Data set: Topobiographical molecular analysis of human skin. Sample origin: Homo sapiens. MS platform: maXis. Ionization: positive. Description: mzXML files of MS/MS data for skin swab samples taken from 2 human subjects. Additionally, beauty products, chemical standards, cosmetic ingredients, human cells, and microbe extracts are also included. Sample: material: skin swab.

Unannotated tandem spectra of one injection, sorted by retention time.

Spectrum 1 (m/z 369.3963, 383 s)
strong (>30%): 191.102 324.331 325.324
medium (5-30%): 105.071 106.082 121.067 192.172 205.196 227.130 228.123 252.081 260.904 300.064 321.134 348.159 359.871 367.144 367.253

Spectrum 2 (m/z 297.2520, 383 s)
strong (>30%): 183.138 251.237 257.248
medium (5-30%): 91.056 95.086 121.101 141.130 169.158 179.139 184.141 195.174 221.219 236.104 239.238 252.243 255.130 275.254 279.233

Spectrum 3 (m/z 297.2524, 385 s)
strong (>30%): 153.127 183.138 251.236 257.248 275.256 279.231
medium (5-30%): 109.101 121.101 123.115 135.117 147.117 149.131 169.158 233.226 239.235 258.248 261.219 280.234

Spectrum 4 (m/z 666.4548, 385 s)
strong (>30%): 184.073
medium (5-30%): 119.056 125.000 137.134 177.164 185.077 221.136 251.072 319.213 337.106 346.140 366.140 368.243 393.298 519.768 608.633 615.085 660.442

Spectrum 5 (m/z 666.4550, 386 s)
strong (>30%): 184.073
medium (5-30%): 104.108 107.088 125.001 125.092 132.087 146.090 185.075 232.122 259.073 312.246 316.225 447.113 493.832 502.380 590.433 634.696 659.952

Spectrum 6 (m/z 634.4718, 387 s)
strong (>30%): 285.156 339.159 454.356 617.424
medium (5-30%): 97.067 133.086 219.127 221.139 261.217 291.230 337.106 353.217 472.358 491.286 573.386 574.425 618.437 619.423

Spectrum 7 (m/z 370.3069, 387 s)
strong (>30%): 227.128
medium (5-30%): 107.049 121.069 123.076 161.127 165.090 209.114 215.178 228.132 230.203 279.241 291.231 312.179 324.327 327.210 351.163 353.241 363.046

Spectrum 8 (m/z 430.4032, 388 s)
strong (>30%): 311.294
medium (5-30%): 102.090 202.115 223.097 231.941 233.117 243.103 275.139 285.138 285.183 286.137 308.062 312.301 324.325 351.155 390.139 391.146 415.296

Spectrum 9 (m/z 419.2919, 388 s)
strong (>30%): 163.076 399.296
medium (5-30%): 105.033 106.037 135.044 135.104 141.111 147.116 155.100 171.109 186.933 188.099 199.127 207.129 216.167 276.021 294.224 321.266

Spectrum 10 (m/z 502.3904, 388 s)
strong (>30%): 359.209 485.347 486.350
medium (5-30%): 95.050 105.071 115.051 121.062 133.087 135.079 177.112 271.153 289.263 291.231 315.164 335.259 360.208 441.316 442.327

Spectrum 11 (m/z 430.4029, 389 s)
strong (>30%): 311.294
medium (5-30%): 109.109 119.015 145.068 151.109 186.116 189.155 199.127 208.120 212.164 227.081 233.117 307.288 323.168 324.331 397.310 410.210 428.267

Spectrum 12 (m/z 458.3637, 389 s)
strong (>30%): 315.181 363.307 441.320
medium (5-30%): 123.083 125.134 133.090 163.078 177.113 182.145 209.117 227.127 271.149 291.232 299.267 316.180 364.311 442.326 443.324
